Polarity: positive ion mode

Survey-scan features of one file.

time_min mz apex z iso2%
0.77 162.008 3.2e3 - -
0.77 307.911 2.9e3 - -
0.78 236.073 1.7e4 - -
0.78 156.041 6.3e3 - -
0.78 203.034 5.3e3 - -
0.78 112.979 3.9e3 - -
0.78 151.035 3.9e3 - -
0.78 231.907 3.5e3 - -
0.78 266.885 3.0e3 - -
0.78 160.987 9.7e3 - -
0.78 273.951 8.0e3 - -
0.78 118.123 5.3e3 - -
0.78 232.930 4.0e3 - -
0.79 150.077 4.3e3 - -
0.79 187.057 3.8e3 - -
0.79 167.549 3.0e3 - -
0.80 205.118 9.3e3 1 -
0.80 220.026 5.0e3 - -
0.80 349.984 3.1e3 - -
0.81 203.150 7.4e3 - -
0.81 203.006 5.7e3 - -
0.81 181.025 3.5e3 - -
0.81 422.005 3.4e3 - -
0.82 254.957 9.9e3 - -
0.82 312.955 9.6e3 - -
0.82 358.959 8.4e3 - -
0.82 156.077 4.1e3 - -
0.82 374.157 4.0e3 - -
0.82 310.142 2.8e3 - -
0.82 200.041 1.1e4 1 16
0.82 649.998 8.7e3 - -
0.82 713.043 6.2e3 1 -
0.82 634.020 4.7e3 - -
0.82 99.508 4.3e3 - -
0.82 317.218 3.8e3 - -
0.82 342.982 3.5e3 - -
0.82 208.007 2.9e3 - -
0.83 304.144 1.0e4 1 -
0.83 326.180 2.9e3 - -
0.83 182.327 4.9e3 - -
0.83 697.067 3.6e3 - -
0.84 557.074 1.9e4 1 -
0.84 77.039 1.4e4 1 -
0.84 320.044 1.2e4 1 -
0.84 566.197 1.0e4 1 36
0.84 612.131 7.7e3 2 -
0.84 483.094 7.6e3 1 26
0.84 519.125 7.1e3 1 -
0.84 220.029 6.8e3 - -
0.84 510.611 6.7e3 2 -
0.84 776.086 6.0e3 1 -
0.84 785.217 5.8e3 1 33
0.84 620.623 5.3e3 1 -
0.84 534.088 5.2e3 1 -
0.84 420.075 5.0e3 2 -
0.84 537.021 4.8e3 - -
0.84 801.190 4.5e3 1 -
0.84 702.113 4.3e3 1 40
0.84 473.975 3.9e3 - -
0.84 628.114 3.8e3 1 -
0.84 568.186 3.7e3 - -
0.84 601.146 3.6e3 - -
0.84 655.042 3.3e3 1 -
0.84 740.071 3.3e3 1 -
0.84 192.032 3.3e3 - -
0.84 385.123 2.9e3 - -
0.84 109.065 1.8e4 - -
0.84 354.027 1.8e4 1 11
0.84 136.350 1.5e4 - -
0.84 417.074 1.2e4 1 16
0.84 107.050 1.2e4 - -
0.84 718.088 9.1e3 1 14
0.84 226.046 7.9e3 - -
0.84 471.046 7.3e3 - -
0.84 342.047 7.0e3 - -
0.84 621.121 6.8e3 1 -
0.84 776.094 6.3e3 1 -
0.84 534.093 5.8e3 1 -
0.84 756.032 5.4e3 1 -
0.84 241.153 5.3e3 - -
0.84 604.153 4.9e3 1 -
0.84 502.621 4.7e3 - -
0.84 135.068 4.5e3 - -
0.84 597.136 4.4e3 - -
0.84 272.970 4.2e3 - -
0.84 242.021 3.8e3 - -
0.84 206.077 3.7e3 - -
0.84 423.083 3.6e3 - -
0.84 722.167 3.2e3 1 -
0.84 94.042 3.1e3 - -
0.84 638.130 3.1e3 - -
0.84 740.061 3.0e3 1 -
0.84 593.159 2.9e3 2 -
0.84 512.032 2.9e3 - -
0.85 110.976 1.7e4 1 -
0.85 541.099 7.6e3 1 -
0.85 189.123 6.3e3 - -
0.85 235.119 5.9e3 - -
0.85 379.043 4.1e3 - -
0.85 760.121 3.8e3 1 -
0.85 108.081 3.3e3 - -
0.85 138.971 3.0e3 - -
0.85 279.000 1.6e4 - -
0.85 241.019 1.0e4 - -
0.85 211.107 9.1e3 - -
0.85 436.022 6.8e3 - -
0.85 509.995 5.7e3 1 -
0.85 206.080 4.1e3 - -
0.85 221.093 4.1e3 - -
0.86 187.009 1.8e4 1 -
0.86 478.050 1.7e4 1 17
0.86 101.024 1.7e4 - -
0.86 174.992 1.5e4 - -
0.86 393.034 1.2e4 1 -
0.86 241.156 5.3e3 - -
0.86 178.086 5.2e3 1 -
0.86 370.063 5.1e3 - -
0.86 445.946 5.1e3 - -
0.86 294.180 5.1e3 - -
0.86 215.098 4.5e3 - -
0.86 322.949 4.3e3 - -
0.86 289.974 4.2e3 - -
0.86 154.036 4.1e3 - -
0.86 90.503 4.1e3 - -
0.86 591.992 3.9e3 - -
0.86 138.510 3.9e3 - -
0.86 218.959 3.7e3 - -
0.86 278.041 3.6e3 - -
0.86 458.002 3.4e3 - -
0.86 463.956 3.3e3 - -
0.86 377.053 2.9e3 - -
0.86 372.979 1.6e4 - -
0.86 152.003 1.4e4 - -
0.86 446.951 1.1e4 1 11
0.86 387.187 6.6e3 1 -
0.86 213.980 6.3e3 - -
0.86 394.948 6.3e3 1 21
0.86 247.134 4.4e3 - -
0.86 253.128 4.3e3 - -
0.86 436.998 3.8e3 - -
0.86 281.017 3.5e3 - -
0.86 376.004 3.3e3 - -
0.86 134.118 3.0e3 - -
0.87 586.952 7.5e3 1 -
0.87 570.976 3.4e3 - -
0.87 434.974 3.4e3 - -
0.87 230.187 3.3e3 - -
0.87 296.988 1.4e4 - -
0.87 360.034 1.1e4 - -
0.87 453.171 7.0e3 - -
0.88 282.143 1.6e4 - -
0.88 233.149 7.1e3 - -
0.88 268.127 5.7e3 - -
0.88 406.102 4.7e3 - -
0.88 273.098 4.1e3 - -
0.88 367.094 3.4e3 - -
0.88 351.122 1.6e4 - -
0.88 403.190 1.1e4 - -
0.88 482.216 9.7e3 1 -
0.88 428.078 9.6e3 - -
0.88 306.084 7.8e3 - -
0.88 507.098 6.6e3 - -
0.88 449.089 6.4e3 - -
0.88 293.980 4.7e3 - -
0.88 600.018 4.1e3 - -
0.88 663.066 3.5e3 - -
0.88 515.998 3.3e3 - -
0.88 466.237 3.1e3 1 -
0.88 434.132 3.0e3 - -
0.89 444.048 1.9e4 1 -
0.89 270.064 8.7e3 - -
0.89 428.072 8.2e3 - -
0.89 386.041 5.8e3 - -
0.89 520.163 3.4e3 - -
0.89 676.128 3.2e3 - -
0.89 326.027 3.0e3 - -
0.89 435.139 3.0e3 - -
0.89 457.116 1.5e4 - -
0.89 310.056 6.9e3 - -
0.89 416.263 6.8e3 - -
0.89 441.150 6.6e3 - -
0.89 613.087 5.6e3 1 -
0.90 491.117 6.6e3 1 -
0.90 597.112 2.8e3 1 -
0.90 417.002 5.4e3 - -
0.90 405.193 4.6e3 - -
0.90 170.012 4.5e3 - -
0.90 372.027 3.7e3 - -
0.90 568.154 3.1e3 - -
0.90 239.528 2.9e3 - -
0.91 405.186 4.8e3 - -
0.91 245.051 4.6e3 - -
0.92 344.057 8.7e3 - -
0.92 274.093 4.0e3 - -
0.93 189.007 1.3e4 - -
0.93 279.092 8.2e3 - -
0.93 360.025 5.5e3 - -
0.93 180.517 3.6e3 - -
0.93 173.030 3.4e3 - -
0.93 189.522 3.3e3 - -
0.93 167.015 2.9e3 - -
0.94 219.135 1.4e4 - -
0.94 97.992 1.1e4 - -
0.94 214.917 8.1e3 - -
0.94 128.020 7.8e3 - -
0.94 375.223 4.9e3 - -
0.94 160.987 3.2e3 - -
0.94 286.941 4.4e3 - -
0.95 288.204 1.1e4 - -
0.96 154.084 7.9e3 - -
0.96 610.186 5.5e3 - -
0.96 441.144 3.8e3 - -
0.96 309.046 3.4e3 - -
0.97 331.172 1.8e4 1 18
0.97 488.194 1.4e4 1 -
0.97 568.153 1.0e4 1 -
0.97 421.093 8.7e3 - -
0.97 383.135 8.2e3 1 -
0.97 432.452 7.9e3 - -
0.97 448.208 7.7e3 - -
0.97 626.158 7.6e3 1 -
0.97 285.165 7.3e3 - -
0.97 377.676 7.1e3 2 -
0.97 323.125 7.0e3 - -
0.97 339.096 6.4e3 - -
0.97 436.230 4.3e3 - -
0.97 366.691 3.8e3 - -
0.97 603.310 3.7e3 1 -
0.97 538.733 3.2e3 2 -
0.97 533.163 2.9e3 - -
0.97 364.138 1.8e4 - -
0.97 462.198 1.7e4 2 -
0.97 317.115 1.7e4 1 -
0.97 623.259 1.5e4 1 11
0.97 301.644 1.4e4 - -
0.97 385.664 1.3e4 2 -
0.97 516.189 1.2e4 1 -
0.97 303.174 8.8e3 1 -
0.97 447.203 8.6e3 - -
0.97 607.285 8.2e3 1 -
0.97 293.155 8.0e3 2 -
0.97 590.132 6.7e3 1 13
0.97 341.135 5.8e3 - -
0.97 478.170 5.7e3 2 -
0.97 454.713 5.4e3 - -
0.97 617.248 4.8e3 - -
0.97 586.161 4.7e3 1 -
0.97 476.202 4.6e3 - -
0.97 369.128 4.6e3 - -
0.97 546.723 4.4e3 2 -
0.97 473.194 4.3e3 2 -
0.97 737.192 4.1e3 1 -
0.97 482.214 3.5e3 - -
0.97 465.203 2.9e3 2 -
0.97 639.231 2.9e3 - -
0.97 538.165 2.9e3 - -
0.98 342.170 9.8e3 1 -
0.98 585.300 8.3e3 1 -
0.98 470.686 7.7e3 1 -
0.98 451.210 7.6e3 2 -
0.98 176.066 5.5e3 - -
0.98 443.222 5.2e3 2 -
0.98 438.243 5.0e3 - -
0.98 532.159 4.3e3 - -
0.98 770.317 4.0e3 1 -
0.98 518.223 3.7e3 - -
0.98 570.190 3.5e3 - -
0.98 386.678 3.4e3 - -
0.98 469.182 3.3e3 2 -
0.98 437.065 3.0e3 - -
0.98 601.278 9.1e3 1 -
0.98 500.210 5.6e3 - -
0.98 329.125 5.3e3 2 -
0.98 394.668 3.9e3 - -
0.98 312.131 3.8e3 2 -
0.98 415.083 3.3e3 - -
0.98 552.180 3.1e3 - -
0.99 200.077 1.3e4 - -
0.99 606.101 3.0e3 - -
0.99 360.180 5.9e3 1 -
0.99 403.105 4.4e3 - -
1.00 234.065 1.4e4 1 -
1.00 428.133 7.0e3 1 -
1.00 232.026 6.1e3 - -
1.01 286.026 5.5e3 - -
1.01 281.075 4.0e3 - -
1.01 309.043 3.3e3 - -
1.01 318.018 3.3e3 - -
1.01 251.055 3.0e3 - -
1.02 273.954 1.4e4 - -
1.02 300.004 7.0e3 1 -
1.02 475.130 6.1e3 - -
1.02 199.188 5.1e3 - -
1.02 252.046 5.1e3 - -
1.02 254.951 4.3e3 - -
1.02 132.903 3.7e3 - -
1.02 188.058 3.5e3 - -
1.02 201.079 3.5e3 - -
1.03 259.094 9.8e3 - -
1.03 297.040 4.4e3 - -
1.03 238.036 2.9e3 - -
1.03 275.090 6.4e3 - -
1.04 292.079 3.1e3 - -
1.06 233.149 3.4e3 - -
1.07 151.035 3.6e3 - -
1.07 147.042 6.0e3 - -
1.07 255.945 4.0e3 - -
1.07 211.004 3.7e3 - -
1.07 236.999 3.1e3 - -
1.08 129.066 4.0e3 - -
1.08 236.070 1.8e4 - -
1.08 127.050 1.2e4 - -
1.09 223.066 2.9e3 - -
1.10 128.951 1.8e4 - -
1.10 261.028 8.9e3 - -
1.10 202.039 8.3e3 - -
1.10 205.997 4.5e3 - -
1.10 330.996 3.2e3 - -
1.10 166.017 3.2e3 - -
1.10 124.991 2.9e3 - -
1.11 173.030 8.4e3 - -
1.11 207.019 5.3e3 - -
1.11 248.046 5.2e3 - -
1.11 184.028 4.8e3 - -
1.11 272.960 8.6e3 - -
1.11 201.087 6.2e3 - -
1.11 241.976 3.3e3 - -
1.11 332.001 3.2e3 - -
1.12 290.968 3.3e3 - -
1.12 239.035 3.7e3 - -
1.14 218.151 6.1e3 - -
1.15 311.123 8.8e3 1 -
1.15 241.156 4.8e3 - -
1.15 236.995 3.6e3 - -
1.16 151.061 5.7e3 - -
1.16 169.044 2.9e3 - -
1.18 236.073 1.9e4 - -
1.18 246.135 5.9e3 - -
1.18 241.153 4.5e3 - -
1.19 177.955 1.3e4 - -
1.19 255.942 6.5e3 - -
1.19 257.975 4.6e3 - -
1.19 129.979 3.6e3 - -
1.19 288.200 5.3e3 - -
1.19 145.005 3.1e3 - -
1.20 195.966 5.8e3 - -
1.22 165.048 8.4e3 - -
1.22 218.151 7.0e3 - -
1.25 220.026 5.2e3 - -
1.25 255.010 3.3e3 - -
1.25 153.065 4.8e3 - -
1.26 268.103 3.2e3 - -
1.27 325.917 2.9e3 - -
1.28 130.966 1.5e4 - -
1.28 257.975 5.2e3 - -
1.28 218.974 4.6e3 - -
1.28 182.985 3.4e3 - -
1.28 241.979 3.6e3 - -
1.29 148.060 4.4e3 - -
1.29 145.005 3.9e3 - -
1.29 274.961 3.1e3 - -
1.29 255.945 7.2e3 - -
1.29 218.977 4.6e3 - -
1.29 147.041 3.1e3 - -
1.30 195.968 5.4e3 - -
1.31 357.077 3.8e3 - -
1.31 272.933 4.4e3 - -
1.33 255.006 3.2e3 - -
1.33 241.153 3.2e3 - -
1.35 203.139 4.2e3 - -
1.36 274.965 3.0e3 - -
1.36 185.023 6.2e3 - -
1.36 239.104 3.5e3 - -
1.36 244.050 3.1e3 - -
1.37 239.101 3.6e3 - -
1.37 126.991 4.6e3 - -
1.38 257.975 5.8e3 - -
1.38 137.970 3.1e3 - -
1.39 272.936 4.7e3 - -
1.39 255.010 3.0e3 - -
1.39 216.086 2.8e3 - -
1.40 169.046 3.2e3 - -
1.40 154.017 3.5e3 - -
1.40 169.987 3.1e3 - -
1.41 186.052 3.6e3 - -
1.42 146.974 3.1e3 - -
1.42 261.898 2.9e3 - -
1.43 139.987 5.2e3 - -
1.44 255.945 7.7e3 - -
1.44 195.968 5.2e3 - -
1.44 218.977 4.5e3 - -
1.44 239.966 3.7e3 - -
1.44 151.035 5.2e3 - -
1.44 129.979 4.0e3 - -
1.45 274.965 3.6e3 - -
1.45 145.001 3.6e3 - -
1.45 229.155 8.2e3 - -
1.45 236.995 4.0e3 - -
1.46 272.933 4.8e3 - -
1.46 325.916 3.1e3 - -
